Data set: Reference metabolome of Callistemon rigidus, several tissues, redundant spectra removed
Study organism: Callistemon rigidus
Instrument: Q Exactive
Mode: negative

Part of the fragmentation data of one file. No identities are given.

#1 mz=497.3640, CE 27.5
93.6309 1
97.1535 1
98.2263 2
104.5157 1
149.2649 1
158.4440 1
226.5169 1
267.6887 1
497.3643 100

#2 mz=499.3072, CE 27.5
57.0346 4
97.0658 7
123.0817 5
125.0973 37
126.1004 1
173.1189 1
187.0976 8
189.1285 1
307.2071 1
329.2332 3
377.2849 1
421.2753 15
422.2791 1
437.3063 17
438.3085 2
455.3171 7
481.2985 5
499.3129 100

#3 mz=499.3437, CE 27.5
72.0318 3
169.8084 3
172.0683 3
229.1881 3
313.3560 3
378.1499 3
425.3015 3
467.1386 3
499.3445 100

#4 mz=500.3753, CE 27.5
59.0137 100
71.9783 82
91.0168 92
96.0264 77
115.9369 81
251.2530 80
440.3283 95

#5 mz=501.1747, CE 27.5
59.0138 3
85.0660 3
109.0298 3
111.0451 3
127.0403 5
179.0715 6
183.0663 7
193.0864 4
197.0818 3
221.0820 28
224.0694 3
239.0926 100
240.0962 4
407.2958 5
409.3118 3
439.3246 3
483.3135 7
501.1749 6

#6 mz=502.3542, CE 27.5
59.0135 46
69.1018 100
149.0007 40
484.3120 64

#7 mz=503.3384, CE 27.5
73.0298 1
389.2845 1
503.3383 100

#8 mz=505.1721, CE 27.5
59.0138 23
71.0138 20
93.0346 12
113.0247 13
121.0298 12
137.0246 25
149.0245 20
164.0479 17
175.0036 33
190.0273 72
205.0506 74
223.0611 19
269.0443 11
285.0407 27
314.0434 84
329.0669 78
343.1188 64
505.1685 100

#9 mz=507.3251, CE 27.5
54.3760 22
69.1456 100
69.1498 71
74.1168 22
77.0131 20
85.4689 22
116.0468 21
263.3918 20
323.4884 24
443.2054 23

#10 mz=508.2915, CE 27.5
61.9883 100
68.9673 2

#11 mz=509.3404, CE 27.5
99.9339 35
152.9963 38
254.8541 33
332.7679 37
341.7228 37
420.7897 37
509.3392 100

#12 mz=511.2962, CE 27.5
407.3283 1
453.3376 54
454.3385 4
511.2949 100

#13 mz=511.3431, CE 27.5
59.0139 4
69.1729 2
451.3198 1
511.3430 100

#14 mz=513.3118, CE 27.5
59.0139 7
60.9931 4
455.3534 100
456.3570 9
469.3693 15

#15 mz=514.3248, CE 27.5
61.9883 100

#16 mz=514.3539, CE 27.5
59.0139 43
71.0501 55
81.9651 30
152.9959 57
166.0433 38
188.7962 32
375.8036 34
454.3416 100
455.3532 77

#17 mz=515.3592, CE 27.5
57.0346 3
59.0139 2
69.0063 5
111.0819 3
137.0979 2
139.1130 36
157.1240 2
165.0930 2
183.1027 13
201.1133 22
209.0820 8
313.2396 6
331.2489 16
457.3326 14
469.3329 8
497.2015 3
497.3475 3
515.3558 100

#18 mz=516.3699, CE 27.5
59.0140 58
78.9592 70
83.1011 51
88.9634 55
152.9954 100
155.0464 52
275.1368 62

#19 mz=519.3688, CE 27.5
59.0138 100

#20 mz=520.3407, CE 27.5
61.9883 4
455.3535 23
494.4216 2
520.3411 100

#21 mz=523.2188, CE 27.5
59.0138 39
71.0138 29
73.0297 9
85.0295 13
89.0245 13
101.0245 21
108.0219 10
109.0295 11
113.0246 8
121.0296 16
122.0377 12
125.0246 7
139.1130 12
165.0556 23
179.0713 9
183.1027 16
361.1656 89
523.2238 100

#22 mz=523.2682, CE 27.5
76.0536 6
161.0252 10
210.8384 5
220.9637 5
223.8855 5
251.2009 6
335.7263 7
414.0365 7
469.3320 12
485.3327 18
487.3458 100
488.3483 9

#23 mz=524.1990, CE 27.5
59.0138 2
61.9883 100
107.0503 2
119.0507 2
125.0247 5
137.0607 4
165.0924 2
169.0145 4
209.0819 5
210.0853 4
314.0611 2

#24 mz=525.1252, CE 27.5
59.0137 12
71.0139 18
72.9931 10
93.0346 30
123.0091 12
125.0246 49
134.0377 12
137.0247 46
165.0193 37
169.0144 56
180.0430 27
193.0508 17
195.0665 43
211.0612 47
281.0668 60
313.0575 19
373.1140 10
525.1189 100

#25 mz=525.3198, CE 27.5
57.0344 3
61.9883 3
72.9930 3
413.3431 4
457.3328 100
458.3353 9
487.3461 5
525.3215 56

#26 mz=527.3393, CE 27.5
72.9930 1
181.0878 1
443.2086 1
453.3367 1
527.3383 100

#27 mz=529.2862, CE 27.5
455.3537 100
456.3571 7
520.0287 2
529.2856 51

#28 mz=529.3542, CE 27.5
59.0138 86
69.0552 8
97.0659 4
115.9209 25
181.0866 9
183.0663 5
331.2501 5
405.3177 5
421.3110 5
423.3287 5
439.3220 38
451.3208 4
457.3250 6
469.3320 21
511.2048 4
511.3428 70
512.3448 8
529.3574 100

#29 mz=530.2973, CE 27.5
59.0136 11
61.9881 3
69.0756 11
69.0798 4
71.0138 3
72.9932 3
75.0087 3
235.0832 2
251.2018 100
252.2041 5
253.0934 18
346.2230 2
365.8284 2
487.3432 44
488.3488 5

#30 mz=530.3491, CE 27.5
59.0138 38
69.0520 100
78.9593 15
115.9557 15
191.1448 16
196.8952 40
405.3617 14
409.3087 17
471.3465 24
472.3502 79
485.3218 16
487.3458 34

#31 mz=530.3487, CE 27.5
59.0138 69
61.9883 100
75.0086 35
97.0660 26
99.0089 25
125.0968 52
234.0348 25
262.2858 23
287.2222 38
313.8253 24
473.3277 72
530.3422 95

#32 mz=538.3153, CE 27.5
61.9884 100
453.3377 30
454.3412 6
538.3152 91

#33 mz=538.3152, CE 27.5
61.9883 100
115.9209 3
453.3370 8
538.3154 67

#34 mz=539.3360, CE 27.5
61.9883 7
68.9983 3
80.9650 3
83.0507 2
96.9603 3
217.8864 2
374.8499 2
471.3490 43
472.3530 4
503.3383 8
539.3367 100

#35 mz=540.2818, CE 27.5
59.0137 8
61.9881 3
69.0701 4
69.0741 8
71.0139 2
84.0092 2
123.0087 5
138.0323 9
139.0354 2
153.0553 2
181.0865 2
244.0694 3
335.2229 100
336.2280 7
497.2725 5

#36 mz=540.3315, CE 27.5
61.9883 100
455.3535 23
456.3564 6
540.3308 62

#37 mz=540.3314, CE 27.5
61.9883 100
455.3525 12
456.3566 6
540.3305 52

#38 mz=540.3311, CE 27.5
61.9883 100
455.3533 21
456.3578 4
540.3310 56

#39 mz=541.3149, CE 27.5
61.9889 2
71.0146 3
75.0095 2
125.0985 2
181.0884 3
207.0674 2
415.3221 35
416.3254 3
459.3119 100
460.3154 9
481.2929 5
503.3376 2
541.3146 70

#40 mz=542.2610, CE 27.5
59.0138 4
61.9883 100
69.0790 3
271.0250 3
299.0201 4
319.2284 2
320.2308 5

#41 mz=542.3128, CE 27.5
56.9429 16
59.0139 29
61.9885 100
69.0808 34
69.0849 100
200.7967 18
300.7083 19
320.2321 38
446.4449 19
506.3572 22
542.3136 22

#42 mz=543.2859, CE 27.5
59.0139 7
61.9882 2
69.0196 9
125.0973 2
393.3183 2
395.3309 2
421.3078 3
423.3208 1
439.3199 7
441.2794 1
441.3376 25
442.3370 2
469.3275 3
471.3434 7
485.3276 49
486.3297 6
515.3369 5
543.2807 100

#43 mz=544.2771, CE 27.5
61.9884 100

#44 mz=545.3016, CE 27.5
59.0138 13
61.9882 5
97.0658 2
123.0816 2
125.0971 3
409.3094 1
473.3643 2
487.3432 74
488.3453 7
501.3287 2
545.2941 100

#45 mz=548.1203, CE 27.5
61.9883 100
243.0660 2

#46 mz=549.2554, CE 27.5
59.0138 53
71.0139 7
89.0242 3
101.0244 5
108.0214 3
139.1130 20
181.0879 6
181.1236 10
183.1026 23
199.1340 5
225.1137 16
233.0824 4
243.1238 38
285.1349 18
345.1552 7
405.1763 5
489.2342 8
549.2518 100

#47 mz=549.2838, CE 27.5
59.0138 100
61.9883 53
126.1315 23
135.0851 25
215.0964 20
303.8666 22
471.3476 29
489.3570 36

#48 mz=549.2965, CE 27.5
78.9591 6
79.9574 2
96.9602 100

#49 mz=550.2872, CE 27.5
61.9884 100

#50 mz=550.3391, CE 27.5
59.0136 3
61.9883 100

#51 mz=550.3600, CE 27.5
61.9883 100
70.1031 3

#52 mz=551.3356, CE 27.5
61.9884 8
407.3315 2
423.3266 2
469.3327 100
470.3363 12
491.3117 2
551.3365 44

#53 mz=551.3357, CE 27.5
469.3326 100
470.3349 11
551.3364 43

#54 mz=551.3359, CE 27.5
61.9868 3
69.0427 5
96.9583 7
409.3088 2
423.3272 41
424.3307 3
425.3424 9
469.3327 100
470.3359 9
551.3364 46

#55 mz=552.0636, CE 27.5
61.9883 100
196.0737 2
211.0977 3
373.1506 13

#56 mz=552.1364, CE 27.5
61.9883 100

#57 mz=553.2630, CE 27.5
61.9883 1
99.9260 28
100.9337 7
115.9209 58
116.9212 2
116.9287 2
535.2514 2
553.2631 100

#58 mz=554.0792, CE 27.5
61.9883 100
125.0247 4
169.0143 4
269.9811 5
285.0037 5
297.9752 20
312.9993 40
313.0569 3
314.0031 2
328.0224 26
476.0616 3
491.0838 53
492.0833 4

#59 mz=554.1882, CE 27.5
61.9883 100

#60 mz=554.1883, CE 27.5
61.9883 100

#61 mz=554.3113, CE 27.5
61.9884 89
99.9260 3
115.9210 10
423.3267 25
424.3290 5
425.3423 4
456.3210 3
469.3325 28
470.3366 13
554.3098 100

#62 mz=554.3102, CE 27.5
61.9884 85
69.0215 10
96.9698 2
99.9259 4
115.9209 10
423.3272 28
424.3323 6
425.3407 4
456.3215 3
469.3322 31
470.3357 12
472.3510 2
554.3099 100

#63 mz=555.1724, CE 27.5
59.0139 8
61.9884 4
83.0140 6
97.0294 3
123.0089 9
124.0168 19
125.0246 63
137.0246 4
137.0971 5
139.0040 12
149.9959 29
154.0272 11
168.0065 63
169.0142 11
169.0507 11
181.0872 5
357.1347 14
555.1690 100

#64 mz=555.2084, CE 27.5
59.0139 30
71.0137 10
125.0246 25
137.0973 20
139.0038 73
140.0119 9
149.9961 11
154.0273 71
155.0352 19
163.0767 18
168.0065 26
169.0508 77
179.1079 11
181.0871 27
223.0972 11
333.2078 27
357.1348 9
555.2141 100

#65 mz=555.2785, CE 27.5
61.9883 2
99.9259 10
100.9336 5
115.9209 100
116.9208 3
116.9288 3
181.0869 2
209.0823 5
210.0534 2
555.2789 58

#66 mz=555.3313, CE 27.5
61.9883 8
73.0295 4
96.9599 2
243.0656 2
473.3278 27
474.3306 3
487.3433 100
488.3472 7
555.3314 71

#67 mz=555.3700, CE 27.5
50.9405 4
99.9713 5
105.9086 4
115.9212 6
120.0319 5
140.0951 4
200.9995 5
424.2471 5
433.7148 5
555.3690 100

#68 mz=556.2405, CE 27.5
61.9883 100
69.0590 2

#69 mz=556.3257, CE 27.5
61.9884 100
471.3497 9
472.3501 3
556.3256 81

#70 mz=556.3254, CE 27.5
61.9883 100
471.3483 9
472.3542 3
556.3256 82

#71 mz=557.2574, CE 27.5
59.0139 1
61.9884 3
69.0530 3
99.9259 22
100.9337 2
115.9208 44
116.9213 1
116.9287 3
125.0973 1
409.3117 2
411.3268 1
457.3310 4
459.3371 2
539.2465 6
557.2574 100

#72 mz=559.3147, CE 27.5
59.0138 7
61.9881 7
78.9592 6
99.9262 2
152.9959 3
168.0426 2
242.0795 5
277.2174 100
278.2215 6
331.2476 2
439.3204 3
441.3395 5
485.3288 5
502.2948 33
515.3656 2

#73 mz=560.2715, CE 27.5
61.9883 100

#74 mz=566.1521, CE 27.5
61.9883 100
